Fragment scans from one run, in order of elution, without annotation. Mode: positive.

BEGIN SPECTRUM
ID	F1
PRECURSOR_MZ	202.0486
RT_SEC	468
idx              m/z              интенсивность
==================================================
1                185.1141         100
2                177.9900         84
3                177.9605         63
4                132.9695         42
5                170.8778         42
6                143.0952         33
END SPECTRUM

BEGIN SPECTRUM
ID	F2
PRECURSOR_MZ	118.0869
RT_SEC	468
idx              m/z              интенсивность
==================================================
1                118.0867         100
2                106.0234         18
END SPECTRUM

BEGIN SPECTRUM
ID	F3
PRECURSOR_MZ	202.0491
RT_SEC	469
idx              m/z              интенсивность
==================================================
1                202.0471         100
2                201.1803         20
3                202.1666         10
4                202.0167         10
END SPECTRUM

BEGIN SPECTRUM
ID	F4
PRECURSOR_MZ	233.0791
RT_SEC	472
idx              m/z              интенсивность
==================================================
1                233.0822         100
2                229.8772         6
3                83.8656          3
END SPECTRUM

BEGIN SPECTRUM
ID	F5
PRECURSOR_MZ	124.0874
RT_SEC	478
idx              m/z              интенсивность
==================================================
1                124.0887         100
2                115.9648         8
END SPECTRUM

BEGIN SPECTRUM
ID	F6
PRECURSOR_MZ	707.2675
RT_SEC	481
idx              m/z              интенсивность
==================================================
1                365.1358         100
2                366.1449         26
3                337.0914         15
4                365.7992         9
5                366.0976         8
6                595.9927         6
7                367.1361         6
8                227.9520         5
9                365.0290         5
10               396.0583         4
11               267.0208         4
12               289.0143         4
13               338.1192         3
14               567.0201         3
END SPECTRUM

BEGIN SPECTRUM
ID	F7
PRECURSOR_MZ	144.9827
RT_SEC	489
idx              m/z              интенсивность
==================================================
1                121.9678         100
2                144.9858         75
3                103.9598         17
4                100.0724         13
5                123.9636         10
6                131.9636         7
END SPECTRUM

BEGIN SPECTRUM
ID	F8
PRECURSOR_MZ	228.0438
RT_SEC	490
idx              m/z              интенсивность
==================================================
1                228.0430         100
2                127.0516         16
3                183.0952         10
END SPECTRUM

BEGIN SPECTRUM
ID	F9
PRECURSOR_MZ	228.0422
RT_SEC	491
idx              m/z              интенсивность
==================================================
1                228.0443         100
2                113.0015         12
3                213.0427         10
4                196.0955         9
END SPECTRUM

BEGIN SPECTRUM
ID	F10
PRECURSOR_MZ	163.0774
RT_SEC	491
idx              m/z              интенсивность
==================================================
1                163.0752         100
2                105.0107         12
3                105.0324         11
END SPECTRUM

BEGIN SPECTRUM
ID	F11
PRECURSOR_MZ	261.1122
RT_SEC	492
idx              m/z              интенсивность
==================================================
1                247.1453         100
2                214.9615         85
END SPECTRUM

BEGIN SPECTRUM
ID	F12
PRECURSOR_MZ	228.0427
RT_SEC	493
idx              m/z              интенсивность
==================================================
1                228.0459         100
2                227.0814         9
END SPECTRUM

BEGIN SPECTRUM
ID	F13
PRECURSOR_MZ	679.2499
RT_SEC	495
idx              m/z              интенсивность
==================================================
1                365.1352         100
2                337.1039         56
3                366.1361         18
4                338.1092         12
5                367.1550         3
6                367.1179         2
7                365.0018         2
8                243.1002         1
9                244.8537         1
10               368.1490         1
END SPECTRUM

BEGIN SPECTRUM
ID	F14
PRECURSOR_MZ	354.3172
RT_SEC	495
idx              m/z              интенсивность
==================================================
1                331.3066         100
2                354.3149         62
3                332.3165         42
4                313.2888         31
5                331.2582         28
6                332.2851         25
7                129.0740         25
8                314.2847         18
9                222.0607         15
10               350.3157         15
11               249.2178         15
12               333.2958         15
13               332.2125         11
14               217.0765         10
END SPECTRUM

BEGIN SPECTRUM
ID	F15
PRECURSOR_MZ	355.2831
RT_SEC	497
idx              m/z              интенсивность
==================================================
1                355.2814         100
2                331.3053         56
3                353.2548         20
4                277.2624         20
5                149.0930         19
6                295.2866         19
7                313.2857         17
8                99.0578          17
9                353.2861         16
10               332.3096         15
11               314.2820         13
12               275.2404         8
13               333.3077         8
14               331.2412         5
END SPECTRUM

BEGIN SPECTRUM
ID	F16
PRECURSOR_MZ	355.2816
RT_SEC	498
idx              m/z              интенсивность
==================================================
1                353.2687         100
2                177.0982         94
3                257.8951         76
4                223.0981         70
5                190.0566         66
6                349.3228         61
7                223.0420         60
8                218.0841         56
9                331.3332         52
10               242.8572         49
11               158.9680         48
12               313.3009         44
13               213.1257         41
14               332.3049         38
END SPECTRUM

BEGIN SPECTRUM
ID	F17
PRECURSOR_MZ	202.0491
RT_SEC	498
idx              m/z              интенсивность
==================================================
1                202.0500         100
2                163.0457         21
3                119.9352         19
4                177.9587         14
END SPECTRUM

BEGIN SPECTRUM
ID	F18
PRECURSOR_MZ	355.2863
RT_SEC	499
idx              m/z              интенсивность
==================================================
1                355.2833         100
2                222.0513         35
3                331.2935         32
4                296.1254         22
5                268.9171         20
6                353.0951         16
7                217.0763         15
8                293.1796         13
9                317.2742         11
10               331.3243         9
11               318.1057         7
12               317.3239         6
END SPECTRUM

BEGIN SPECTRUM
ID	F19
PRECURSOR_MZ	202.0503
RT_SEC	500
idx              m/z              интенсивность
==================================================
1                202.0503         100
2                155.9826         14
3                156.9764         11
4                132.9803         8
END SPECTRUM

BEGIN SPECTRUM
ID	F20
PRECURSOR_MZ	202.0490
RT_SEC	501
idx              m/z              интенсивность
==================================================
1                87.0327          100
2                153.9489         88
3                171.9588         81
4                159.9476         76
5                179.9839         66
END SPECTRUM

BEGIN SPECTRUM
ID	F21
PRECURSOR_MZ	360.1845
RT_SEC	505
idx              m/z              интенсивность
==================================================
1                163.0728         100
2                164.0619         20
3                184.8812         12
4                149.0468         11
5                285.2732         9
6                324.8064         5
END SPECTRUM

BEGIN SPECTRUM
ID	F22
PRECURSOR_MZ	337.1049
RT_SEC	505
idx              m/z              интенсивность
==================================================
1                337.1046         100
2                321.3203         1
3                97.1010          1
4                167.9300         1
5                303.2958         1
6                137.1295         1
7                322.3202         1
8                83.0936          1
9                192.0735         1
10               128.1055         1
11               113.0890         1
END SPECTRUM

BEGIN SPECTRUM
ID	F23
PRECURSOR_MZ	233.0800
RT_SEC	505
idx              m/z              интенсивность
==================================================
1                233.0794         100
2                187.0985         9
END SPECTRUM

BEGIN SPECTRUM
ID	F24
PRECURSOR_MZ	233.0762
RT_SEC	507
idx              m/z              интенсивность
==================================================
1                233.0788         100
2                233.1163         11
3                232.7751         7
END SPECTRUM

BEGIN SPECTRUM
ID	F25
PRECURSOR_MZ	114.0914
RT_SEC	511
idx              m/z              интенсивность
==================================================
1                114.0935         100
2                114.0239         16
3                113.0363         9
END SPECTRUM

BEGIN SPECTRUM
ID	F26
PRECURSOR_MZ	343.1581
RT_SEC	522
idx              m/z              интенсивность
==================================================
1                163.0730         100
2                163.0428         25
3                105.0290         23
4                341.0668         20
5                164.0730         19
6                109.1069         18
7                163.0242         14
8                341.1891         14
9                105.0156         13
10               309.1202         5
END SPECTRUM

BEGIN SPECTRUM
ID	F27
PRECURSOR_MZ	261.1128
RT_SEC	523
idx              m/z              интенсивность
==================================================
1                203.0376         100
2                238.8867         64
3                221.7893         34
END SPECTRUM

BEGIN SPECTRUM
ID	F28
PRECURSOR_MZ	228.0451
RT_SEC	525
idx              m/z              интенсивность
==================================================
1                228.0467         100
2                158.9647         4
3                191.0198         4
END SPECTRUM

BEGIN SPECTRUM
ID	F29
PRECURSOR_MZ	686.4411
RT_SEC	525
idx              m/z              интенсивность
==================================================
1                686.4327         100
2                233.1132         9
3                392.9643         9
4                337.0891         9
5                292.2077         8
6                358.8052         8
7                249.1294         7
8                383.1063         6
9                557.6876         6
10               338.0959         6
11               313.1880         6
12               243.0984         6
13               115.1124         5
14               338.0594         5
END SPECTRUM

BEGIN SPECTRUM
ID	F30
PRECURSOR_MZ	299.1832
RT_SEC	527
idx              m/z              интенсивность
==================================================
1                299.1871         100
2                253.1827         26
3                243.0961         22
4                202.8731         11
5                245.7411         4
END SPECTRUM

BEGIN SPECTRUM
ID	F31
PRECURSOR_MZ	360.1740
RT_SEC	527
idx              m/z              интенсивность
==================================================
1                163.0759         100
2                190.8911         22
3                164.0781         16
4                271.0601         12
5                195.0991         10
6                114.0926         9
7                287.1800         3
END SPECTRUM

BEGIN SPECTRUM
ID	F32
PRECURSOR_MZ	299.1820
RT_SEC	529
idx              m/z              интенсивность
==================================================
1                299.1861         100
2                253.0643         11
3                281.0706         7
4                165.1211         5
END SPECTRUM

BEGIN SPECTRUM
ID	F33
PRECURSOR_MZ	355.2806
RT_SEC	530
idx              m/z              интенсивность
==================================================
1                331.3080         100
2                253.1478         90
3                311.1444         84
4                103.0801         80
5                353.2582         69
6                285.8057         66
7                325.1210         59
8                309.8179         57
9                353.2254         54
10               217.0677         49
11               124.0697         34
END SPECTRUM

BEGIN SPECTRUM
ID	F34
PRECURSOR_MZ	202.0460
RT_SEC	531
idx              m/z              интенсивность
==================================================
1                202.0480         100
2                137.9623         8
3                87.0035          7
4                200.1855         7
END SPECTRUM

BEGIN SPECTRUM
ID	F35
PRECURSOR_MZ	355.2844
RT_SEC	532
idx              m/z              интенсивность
==================================================
1                197.1376         100
2                103.0370         95
3                240.0551         83
4                353.3524         83
5                219.1049         76
6                286.9767         71
7                180.9930         69
8                163.0483         58
END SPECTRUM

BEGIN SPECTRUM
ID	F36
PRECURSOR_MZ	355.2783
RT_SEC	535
idx              m/z              интенсивность
==================================================
1                295.0951         100
2                353.2598         84
3                80.9487          74
4                267.0049         66
5                184.8842         65
6                173.0752         60
7                287.1114         55
8                321.1544         32
9                338.1300         32
END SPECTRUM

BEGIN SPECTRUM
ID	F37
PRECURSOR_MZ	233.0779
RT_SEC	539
idx              m/z              интенсивность
==================================================
1                186.8753         100
2                194.0962         100
3                179.1181         96
4                190.9050         96
END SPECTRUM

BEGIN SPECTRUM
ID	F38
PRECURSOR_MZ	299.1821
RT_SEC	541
idx              m/z              интенсивность
==================================================
1                299.1827         100
2                123.1200         35
3                165.1700         27
4                100.0778         25
5                80.9484          23
6                293.0957         18
7                279.1400         16
8                281.1864         15
9                234.1611         10
END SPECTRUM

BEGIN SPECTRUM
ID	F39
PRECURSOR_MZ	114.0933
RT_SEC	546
idx              m/z              интенсивность
==================================================
1                114.0904         100
2                114.0363         15
END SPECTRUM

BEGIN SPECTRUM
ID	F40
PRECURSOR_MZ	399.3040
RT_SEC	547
idx              m/z              интенсивность
==================================================
1                339.1145         100
2                365.2876         75
3                337.1262         47
4                339.0820         45
5                337.0808         42
6                341.2001         41
7                270.0440         39
8                273.9722         39
END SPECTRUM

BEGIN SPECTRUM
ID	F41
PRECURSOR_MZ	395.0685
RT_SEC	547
idx              m/z              интенсивность
==================================================
1                337.1085         100
2                337.0543         28
3                338.1159         27
4                339.1189         21
5                187.0641         19
6                393.2385         18
7                378.3371         18
8                217.0739         17
9                375.8521         16
10               230.0810         15
11               226.9572         13
12               285.2651         13
13               340.2416         5
14               291.2253         4
END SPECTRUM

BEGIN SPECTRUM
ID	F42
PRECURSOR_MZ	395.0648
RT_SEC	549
idx              m/z              интенсивность
==================================================
1                337.1055         100
2                337.0586         28
3                338.1166         21
4                338.0523         14
5                367.2103         10
6                195.0958         8
7                352.0365         6
8                393.2618         5
END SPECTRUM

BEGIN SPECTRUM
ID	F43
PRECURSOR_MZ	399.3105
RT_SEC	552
idx              m/z              интенсивность
==================================================
1                399.3088         100
2                337.1069         39
3                163.0741         25
4                107.9689         24
5                197.0154         16
6                190.9053         13
7                340.1121         11
8                354.1449         10
9                339.1858         7
10               272.0593         5
11               300.9298         3
END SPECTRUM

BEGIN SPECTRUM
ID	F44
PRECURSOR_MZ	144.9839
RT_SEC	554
idx              m/z              интенсивность
==================================================
1                144.9805         100
2                121.9670         56
3                122.9647         11
4                103.9561         9
5                131.9622         7
END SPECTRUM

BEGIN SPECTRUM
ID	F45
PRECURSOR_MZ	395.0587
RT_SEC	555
idx              m/z              интенсивность
==================================================
1                337.1099         100
2                337.0687         28
3                393.2276         23
4                195.1256         17
5                257.1026         15
6                371.1699         14
7                338.1155         14
8                393.2879         9
9                337.1855         8
10               337.0325         4
END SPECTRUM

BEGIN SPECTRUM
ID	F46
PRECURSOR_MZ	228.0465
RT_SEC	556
idx              m/z              интенсивность
==================================================
1                228.0428         100
2                209.1541         13
3                209.0471         5
END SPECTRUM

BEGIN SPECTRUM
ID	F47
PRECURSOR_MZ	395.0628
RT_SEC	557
idx              m/z              интенсивность
==================================================
1                337.0970         100
2                338.1071         24
3                295.2085         21
4                254.9092         15
5                393.2939         14
6                203.0558         13
7                147.1174         11
8                393.2541         10
9                195.1153         9
10               227.0594         8
11               113.1424         5
12               377.3247         5
13               333.1147         5
14               337.2314         3
END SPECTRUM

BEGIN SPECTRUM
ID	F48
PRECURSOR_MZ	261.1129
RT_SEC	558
idx              m/z              интенсивность
==================================================
1                243.1338         100
2                220.9815         83
3                181.0142         69
4                220.8865         26
END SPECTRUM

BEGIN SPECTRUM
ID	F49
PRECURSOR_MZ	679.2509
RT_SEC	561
idx              m/z              интенсивность
==================================================
1                365.1356         100
2                337.1038         46
3                366.1373         22
4                338.1041         10
5                367.1410         5
6                366.0836         2
END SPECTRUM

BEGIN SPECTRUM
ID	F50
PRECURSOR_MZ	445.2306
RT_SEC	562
idx              m/z              интенсивность
==================================================
1                443.3211         100
2                190.8823         69
3                178.0463         68
4                179.0699         64
5                390.1556         64
6                316.9392         51
7                233.1022         45
8                290.1711         42
9                316.9881         38
10               225.0718         35
11               249.9078         35
12               370.9534         34
13               443.3575         34
14               259.7359         33
END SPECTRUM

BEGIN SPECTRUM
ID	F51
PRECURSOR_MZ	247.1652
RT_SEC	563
idx              m/z              интенсивность
==================================================
1                247.1651         100
2                124.0898         94
3                230.9807         29
4                80.9467          21
5                216.1345         15
END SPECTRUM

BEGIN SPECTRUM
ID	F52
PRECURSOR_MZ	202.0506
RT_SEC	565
idx              m/z              интенсивность
==================================================
1                202.0502         100
2                87.0313          17
3                174.0295         12
4                176.0536         11
5                185.0743         11
END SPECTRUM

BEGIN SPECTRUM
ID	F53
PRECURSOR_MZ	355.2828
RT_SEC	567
idx              m/z              интенсивность
==================================================
1                338.3269         100
2                312.1606         78
3                222.0625         57
4                298.1053         57
5                353.2715         54
6                223.0128         52
7                321.2503         39
8                331.8625         25
9                353.2463         23
10               308.0650         22
END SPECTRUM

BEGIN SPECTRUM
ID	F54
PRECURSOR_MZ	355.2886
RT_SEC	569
idx              m/z              интенсивность
==================================================
1                172.0682         100
2                337.2371         79
3                232.2061         65
4                315.1268         65
5                228.1679         61
6                284.9954         61
7                353.2734         50
8                222.0590         49
9                217.0897         40
10               335.2449         39
11               338.1135         31
12               332.2702         20
END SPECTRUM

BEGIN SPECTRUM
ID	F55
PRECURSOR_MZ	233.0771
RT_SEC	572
idx              m/z              интенсивность
==================================================
1                233.0758         100
2                192.0716         30
3                190.8988         26
END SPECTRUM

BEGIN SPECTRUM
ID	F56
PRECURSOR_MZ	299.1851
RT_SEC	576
idx              m/z              интенсивность
==================================================
1                283.1681         100
2                215.0149         60
3                90.9702          59
4                276.0635         57
5                260.0419         49
6                126.8392         26
7                148.8379         16
END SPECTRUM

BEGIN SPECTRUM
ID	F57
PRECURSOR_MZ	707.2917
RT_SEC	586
idx              m/z              интенсивность
==================================================
1                365.1370         100
2                337.1146         22
3                366.1358         14
4                337.0778         11
5                366.0237         9
6                367.1439         7
7                366.1010         7
8                99.0850          7
9                255.0376         6
10               175.1360         5
11               396.0687         5
12               665.3747         4
13               337.0268         4
14               395.1367         4
END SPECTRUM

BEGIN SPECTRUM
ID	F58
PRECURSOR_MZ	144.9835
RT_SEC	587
idx              m/z              интенсивность
==================================================
1                121.9687         100
2                144.9805         82
3                131.9649         6
4                122.9426         6
END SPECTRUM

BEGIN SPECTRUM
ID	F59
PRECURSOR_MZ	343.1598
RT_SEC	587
idx              m/z              интенсивность
==================================================
1                163.0738         100
2                105.0361         51
3                164.0797         44
4                105.0032         28
5                165.0871         25
6                163.0446         20
7                226.0639         18
8                341.0671         18
9                341.2521         16
10               284.1582         15
11               341.2943         15
12               209.0688         9
13               252.0513         8
14               173.1099         7
END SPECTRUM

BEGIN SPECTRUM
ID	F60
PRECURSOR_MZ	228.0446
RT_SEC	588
idx              m/z              интенсивность
==================================================
1                228.0409         100
2                211.1228         7
END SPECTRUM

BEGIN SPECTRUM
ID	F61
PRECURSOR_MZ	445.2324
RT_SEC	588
idx              m/z              интенсивность
==================================================
1                259.0395         100
2                398.9109         82
3                443.2669         82
4                317.0082         81
5                443.3503         66
6                179.0695         63
7                315.0617         61
8                401.9992         59
9                389.1681         57
10               359.9950         53
11               443.3195         53
12               173.0591         48
13               287.9134         41
14               208.8606         38
END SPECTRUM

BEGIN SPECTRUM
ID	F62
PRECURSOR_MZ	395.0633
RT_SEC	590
idx              m/z              интенсивность
==================================================
1                337.1065         100
2                393.2158         14
3                277.1576         13
4                228.9985         11
5                337.0552         11
6                392.9583         11
7                338.1117         10
8                217.0764         10
9                335.2141         10
10               207.2392         9
11               337.0258         9
12               313.1641         9
13               253.9774         8
14               336.9859         7
END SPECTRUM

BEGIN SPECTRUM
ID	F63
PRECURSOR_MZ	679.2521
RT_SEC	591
idx              m/z              интенсивность
==================================================
1                365.1354         100
2                337.1045         49
3                366.1369         28
4                338.1109         9
5                365.0686         5
6                367.1492         4
7                367.1286         3
8                337.0302         2
9                336.9797         2
10               366.0634         1
11               338.0089         1
12               292.1550         1
13               221.2236         1
14               364.9349         1
END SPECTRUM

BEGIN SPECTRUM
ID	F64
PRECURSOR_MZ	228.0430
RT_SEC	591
idx              m/z              интенсивность
==================================================
1                228.0430         100
2                149.0602         19
3                90.9768          11
4                120.9066         3
END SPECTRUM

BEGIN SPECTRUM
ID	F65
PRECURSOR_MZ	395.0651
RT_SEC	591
idx              m/z              интенсивность
==================================================
1                337.0966         100
2                173.0126         30
3                225.0493         28
4                338.1012         25
5                107.9726         24
6                180.0991         17
7                303.7585         10
8                337.7032         7
9                389.0026         7
END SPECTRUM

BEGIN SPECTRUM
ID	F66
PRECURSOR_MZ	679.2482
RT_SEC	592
idx              m/z              интенсивность
==================================================
1                365.1344         100
2                337.1028         50
3                366.1394         16
4                338.1098         6
5                367.1370         4
6                339.1187         3
7                243.0990         1
8                336.9845         1
9                367.0916         1
10               366.0660         1
11               158.1259         1
END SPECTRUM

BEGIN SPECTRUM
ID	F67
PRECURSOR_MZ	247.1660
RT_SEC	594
idx              m/z              интенсивность
==================================================
1                124.0904         100
2                206.1265         23
3                125.0954         20
4                129.9877         13
5                206.1515         12
6                166.0645         9
7                80.9439          5
END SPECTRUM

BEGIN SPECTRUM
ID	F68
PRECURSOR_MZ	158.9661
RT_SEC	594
idx              m/z              интенсивность
==================================================
1                90.9780          100
END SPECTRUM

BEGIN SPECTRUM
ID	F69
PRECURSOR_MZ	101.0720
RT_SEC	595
idx              m/z              интенсивность
==================================================
1                101.0710         100
2                101.0170         32
3                101.1062         22
4                101.5165         7
5                101.3783         5
END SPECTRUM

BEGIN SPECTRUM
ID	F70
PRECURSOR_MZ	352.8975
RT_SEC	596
idx              m/z              интенсивность
==================================================
1                311.0866         100
2                270.0631         75
3                230.1440         54
4                269.0653         34
5                231.0188         34
6                230.1192         26
7                229.0365         23
8                270.0104         22
9                285.8139         21
10               287.1533         21
11               270.8844         17
12               310.9954         16
13               351.2120         16
14               327.0987         15
END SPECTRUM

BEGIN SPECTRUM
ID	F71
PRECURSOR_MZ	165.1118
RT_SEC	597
idx              m/z              интенсивность
==================================================
1                165.1090         100
2                162.0073         33
3                125.9869         23
4                84.9577          19
5                107.0634         16
6                148.0847         14
7                124.9527         12
8                156.9297         12
9                143.9917         10
END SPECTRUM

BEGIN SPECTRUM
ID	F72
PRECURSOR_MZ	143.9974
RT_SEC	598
idx              m/z              интенсивность
==================================================
1                121.9664         100
2                115.9684         39
3                132.9671         37
4                103.9615         25
5                117.9611         22
6                116.9690         18
7                117.9836         17
8                140.0104         16
9                118.9654         15
10               109.9618         14
11               135.9647         14
12               84.9603          13
13               126.9345         12
14               114.9549         12
END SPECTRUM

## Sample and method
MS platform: maXis
Sample: method: reverse phase C18, positive ESI, maXis II; run type: pooled QC
Data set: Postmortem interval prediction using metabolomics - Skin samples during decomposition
